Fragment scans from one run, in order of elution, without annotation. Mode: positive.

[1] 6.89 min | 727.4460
```text
71.0865,11
85.1003,14
87.0445,11
89.0607,33
102.0658,8
121.0647,18
124.0814,12
133.0865,42
134.0881,7
135.0815,9
146.0929,6
149.0946,8
165.0939,8
166.0898,9
168.1090,6
177.1129,21
188.1054,7
225.0767,7
247.2085,26
291.2340,21
353.2737,7
407.2112,12
451.2385,13
495.2655,12
507.2905,7
683.4175,65
683.9178,56
684.4061,39
684.9111,17
685.4263,9
691.3949,9
724.4260,11
724.5083,7
724.9449,12
725.4502,10
727.4423,999
```

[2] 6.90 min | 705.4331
```text
89.0596,31
102.0679,13
121.0646,11
124.0817,13
131.0706,9
133.0869,48
135.0833,7
144.0759,9
146.0969,13
147.0824,10
165.0940,8
175.0990,6
177.1119,22
188.1055,7
233.0715,5
247.2078,22
291.2354,26
292.2381,5
363.1787,9
485.2643,5
661.3994,31
661.9071,29
662.4084,11
662.8812,10
702.4220,9
702.9161,6
703.0378,6
703.4195,6
703.6990,8
705.4297,999
```

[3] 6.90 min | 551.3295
```text
87.0446,46
89.0598,97
121.0647,96
133.0855,95
137.0585,46
144.0755,51
146.0918,40
156.0700,37
177.1129,112
197.0788,40
237.1102,39
279.1568,37
287.1521,35
331.1773,51
365.1967,37
451.2350,63
463.2486,39
494.3374,45
507.3065,41
508.3138,40
514.2646,35
521.9695,54
522.3187,50
523.2745,119
535.2730,38
549.3438,177
549.6597,83
551.3315,999
```

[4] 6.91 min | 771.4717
```text
87.0443,12
89.0605,19
121.0659,17
123.0430,9
124.0846,14
133.0872,39
135.0830,8
137.0587,12
144.0777,15
147.0795,9
165.0894,13
166.0910,18
177.1144,24
179.0309,9
188.1050,8
209.1217,9
221.1394,12
232.1330,12
247.2091,31
248.2027,9
291.2386,22
295.1163,9
353.2667,8
407.2055,19
451.2337,15
705.4211,30
705.9191,9
727.4442,47
727.9481,55
728.4412,20
745.4243,11
768.4623,10
768.9554,13
769.4516,14
769.4961,12
771.4713,999
```

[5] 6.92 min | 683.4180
```text
73.0295,6
85.1003,5
89.0597,21
102.0683,14
121.0645,20
123.0420,6
124.0801,10
133.0877,24
144.0783,6
147.0814,20
155.0716,7
165.0919,5
166.0916,11
177.1132,19
221.1339,5
247.2086,26
248.2118,8
291.2349,19
375.2070,5
407.2058,7
451.2366,13
639.3884,9
639.8909,15
640.3759,8
680.4083,7
680.8973,6
681.3610,7
681.4147,9
683.4155,999
```

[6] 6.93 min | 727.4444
```text
87.0453,6
89.0601,21
121.0668,12
124.0811,9
133.0863,33
144.0768,17
165.0514,6
166.0902,12
168.1083,6
177.1136,14
191.1467,6
221.1119,6
221.1366,9
247.2101,12
271.1100,6
291.2368,21
292.2383,8
293.1381,6
385.1902,7
407.2048,7
451.2483,6
481.2763,7
495.2591,15
661.4011,12
661.9029,10
683.4161,32
683.9167,35
684.4279,16
690.3798,8
724.4566,10
724.5090,6
724.9282,17
725.3917,6
725.4561,10
725.5167,6
727.4425,999
```

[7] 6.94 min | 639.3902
```text
80.0555,5
85.0987,8
87.0453,7
89.0581,9
121.0656,14
124.0814,12
131.0668,6
133.0855,30
135.1156,6
139.0115,5
144.0761,11
147.0810,16
147.1191,5
163.1148,13
165.0912,9
166.0949,5
177.1131,10
217.1071,5
247.2095,13
277.1021,8
295.1531,9
375.2064,5
407.2032,10
451.2312,13
463.2585,6
507.2820,9
576.3225,9
595.3689,11
596.3599,6
596.8459,9
636.3719,16
636.8711,10
637.3217,5
637.3853,7
637.4373,10
639.3893,999
```

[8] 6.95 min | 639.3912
```text
85.1026,8
87.0441,10
89.0597,21
107.0894,7
121.0648,25
133.0858,33
137.0586,7
144.0769,8
147.0812,18
149.0970,6
163.1166,6
165.0915,9
177.1142,19
247.2064,22
287.1486,10
291.2328,9
309.1337,6
331.1782,6
339.1449,7
363.2179,9
451.2330,6
463.2529,8
495.2668,8
573.3631,6
576.3195,7
595.3564,9
595.8675,9
596.3463,14
610.3527,8
610.6975,7
636.3828,19
636.8855,17
637.3931,9
637.4532,7
639.3906,999
```

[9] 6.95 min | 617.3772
```text
89.0604,26
121.0659,31
124.0815,8
125.9933,13
133.0857,56
135.1169,8
155.0998,8
165.0939,10
177.1139,14
193.0810,8
247.2084,8
269.9368,8
289.9457,15
291.2348,18
331.9599,38
351.9624,15
391.9702,11
393.9656,31
395.9684,8
407.2033,17
411.9932,8
413.9889,22
415.9800,22
419.2251,12
455.9900,28
457.9850,8
476.0008,49
477.9915,80
540.0112,188
558.0260,60
573.3397,9
574.3156,12
574.8275,8
614.3599,15
614.8735,12
617.3751,999
```

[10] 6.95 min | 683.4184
```text
89.0597,25
121.0668,11
131.0724,9
133.0850,22
137.0563,9
147.0819,13
165.0902,11
181.0858,10
199.0938,8
247.2087,23
251.1072,8
291.2368,21
364.1864,13
407.2155,9
451.2396,10
495.2587,14
551.3088,13
557.2977,9
595.3552,9
639.3955,22
640.3902,15
645.3525,9
680.4120,22
680.9118,19
681.2963,10
681.3452,9
681.4070,16
681.4464,16
683.4175,999
```

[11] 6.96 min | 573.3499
```text
89.0596,28
121.0648,29
123.0433,17
133.0864,31
139.0069,10
165.0911,11
177.1120,20
181.0865,12
211.0986,11
223.0903,10
237.1135,15
247.2079,19
255.1215,10
271.1559,10
283.1172,9
291.2368,15
295.1508,11
309.1699,11
327.1431,10
407.2095,9
408.2172,16
510.2772,9
513.3643,14
570.3440,25
570.8323,19
571.3079,10
571.3977,13
571.4380,12
573.3478,999
```

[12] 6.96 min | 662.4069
```text
89.0598,73
109.0650,33
121.0648,49
123.0402,38
133.0857,101
147.0808,68
149.0943,46
155.0717,48
156.1387,33
163.0731,42
177.1142,64
191.1784,32
193.0889,39
247.2057,79
291.2385,45
419.2260,47
595.3594,52
617.3788,46
659.3571,35
659.4145,52
660.4251,33
662.4031,999
```

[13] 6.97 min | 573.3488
```text
85.1014,18
89.0596,49
109.0991,16
119.0820,18
121.0657,35
123.0394,26
123.0814,30
133.0862,36
153.0881,14
163.1130,14
165.0907,35
166.0917,18
179.0744,19
193.0819,16
195.0997,14
196.1062,13
207.1078,13
247.2091,18
267.1245,13
353.1811,13
442.3076,13
507.2812,14
513.3552,15
570.3351,29
570.8431,23
571.3345,25
571.4135,34
573.3478,999
```

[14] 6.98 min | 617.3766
```text
83.0496,16
89.0598,27
123.0802,19
133.0864,51
137.0580,21
149.0991,17
177.1144,24
181.0835,22
209.1194,18
247.1684,15
247.2072,31
248.9198,15
277.1054,16
288.9298,16
289.9442,17
291.2351,27
329.9641,17
331.9551,41
333.9550,19
351.9637,33
393.9713,75
395.9760,21
413.9749,36
415.9749,30
451.2335,17
455.9966,56
457.9893,17
475.9976,122
477.9943,148
540.0124,327
558.0223,99
595.3452,20
614.6486,20
615.3730,18
615.4158,23
617.3752,999
```

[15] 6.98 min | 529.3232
```text
89.0610,41
121.0651,108
123.0411,35
133.1022,28
149.0964,30
164.9198,25
191.1040,30
197.0808,39
199.0940,36
244.1285,22
247.2092,60
251.1307,26
263.1615,32
277.0949,23
281.1422,22
291.2335,27
311.1429,31
335.1929,30
395.2665,34
451.2396,24
507.3035,23
526.3094,28
527.3073,23
527.3665,25
529.3212,999
```

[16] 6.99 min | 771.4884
```text
89.0589,11
123.0413,16
195.1025,11
251.1264,9
311.1516,11
454.0474,9
539.2828,11
705.9337,10
727.4293,13
727.9452,27
769.4034,11
769.4811,15
771.4928,999
```

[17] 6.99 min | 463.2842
```text
109.0654,554
109.1027,489
121.0631,999
121.1015,455
149.0950,885
171.0648,682
175.0826,425
175.1509,460
199.0975,430
223.0984,717
337.1607,657
460.2655,781
460.7680,574
```

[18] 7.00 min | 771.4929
```text
89.0600,11
196.0704,6
197.0790,8
255.1181,7
351.1824,7
383.2063,6
706.4343,7
727.4405,8
727.9488,6
769.4893,9
771.4943,999
```

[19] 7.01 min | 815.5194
```text
195.0645,6
311.1523,6
537.3030,7
771.4775,7
771.9710,16
812.5548,9
813.5091,15
815.5203,999
```

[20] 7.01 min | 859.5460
```text
123.0414,18
443.2258,11
459.2219,12
859.5490,999
```

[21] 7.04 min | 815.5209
```text
133.0870,10
193.0803,10
200.1408,11
237.1128,19
813.4286,11
815.5198,999
```

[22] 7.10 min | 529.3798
```text
85.1035,167
89.0593,307
121.0638,986
123.0398,157
133.0870,507
135.0788,125
136.0495,119
147.0814,519
149.0955,126
153.0934,144
157.0888,165
165.0921,362
173.0962,113
177.1143,302
181.0855,119
209.0779,120
247.2066,999
248.2185,187
283.1161,122
291.2362,431
309.1406,130
335.2451,113
341.3114,450
342.3088,218
527.3299,191
527.3777,225
```

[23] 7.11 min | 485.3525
```text
71.0869,141
85.1028,157
89.0606,181
107.0846,186
121.0662,999
145.0976,177
147.0827,215
149.0966,181
165.0923,449
175.0330,165
193.0854,266
209.0858,145
209.1138,157
247.2073,250
248.2091,143
291.2367,224
426.0839,166
483.3125,451
485.3564,400
```

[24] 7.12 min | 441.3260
```text
89.0594,378
109.1003,279
119.0846,354
121.0647,844
121.1073,420
123.0409,999
123.0771,214
123.1133,217
133.1003,386
135.1172,324
145.1007,311
147.0817,222
149.0980,453
149.1351,348
159.1175,407
163.0791,292
165.0868,488
171.1169,442
173.1298,241
191.1447,233
209.0808,611
211.1014,225
247.2031,525
251.0933,287
284.1239,209
295.1598,222
339.2292,335
439.1957,217
439.2274,204
441.3229,490
```

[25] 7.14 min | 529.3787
```text
89.0611,395
105.0736,376
121.0647,790
123.0420,595
133.0865,585
135.0801,376
149.0990,400
159.1169,493
165.0937,739
247.2076,999
267.1190,618
341.3164,409
371.2004,455
527.3361,655
527.3638,813
527.4194,409
```

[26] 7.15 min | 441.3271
```text
81.0708,459
89.0592,400
113.0595,326
119.0863,270
121.0653,999
121.1021,547
123.0422,929
123.0819,273
123.1193,333
133.0657,273
143.0877,382
145.1026,410
147.1160,379
149.0965,294
149.1340,350
153.0941,330
159.1115,298
161.1302,315
171.1113,287
173.1374,291
195.1178,386
199.1125,287
211.0942,417
229.1507,277
229.1972,375
235.1698,340
237.1125,673
253.1088,347
357.2448,277
439.2232,463
439.3348,459
```

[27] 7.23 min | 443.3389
```text
93.0711,63
95.0863,36
105.0701,35
107.0871,82
109.1012,86
119.0871,52
121.0638,84
121.0996,34
123.1189,38
133.1013,61
149.0930,37
159.1187,44
163.1503,54
165.0880,35
175.1490,63
187.1475,36
189.1643,60
191.1799,37
203.1797,56
209.0807,34
237.1165,42
311.1497,48
385.1877,44
405.1886,31
441.2509,38
443.3390,999
```

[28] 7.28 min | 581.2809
```text
95.0863,43
123.0427,48
137.0985,52
163.1487,41
221.1175,48
286.0491,517
287.0553,917
288.0647,141
289.0614,56
295.1542,43
297.0404,41
307.1517,62
325.0912,46
343.2249,41
368.2223,46
453.1743,45
535.2662,50
563.2695,653
564.2724,306
565.2802,130
578.4262,48
579.3704,51
581.2792,999
```

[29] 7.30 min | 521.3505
```text
123.0432,34
133.0998,25
153.0512,23
155.0671,21
225.1111,25
519.2685,20
519.2985,29
521.3481,999
```

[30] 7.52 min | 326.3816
```text
97.0644,16
123.0824,17
184.2086,19
186.2231,229
187.2255,26
197.0791,18
237.1146,15
324.1554,15
326.3817,999
```

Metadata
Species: Ceratotherium simum simum
MS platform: maXis
Preparation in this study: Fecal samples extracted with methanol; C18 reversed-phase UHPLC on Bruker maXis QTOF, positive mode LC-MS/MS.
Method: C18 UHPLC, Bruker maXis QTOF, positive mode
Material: feces
Extract: methanol
Data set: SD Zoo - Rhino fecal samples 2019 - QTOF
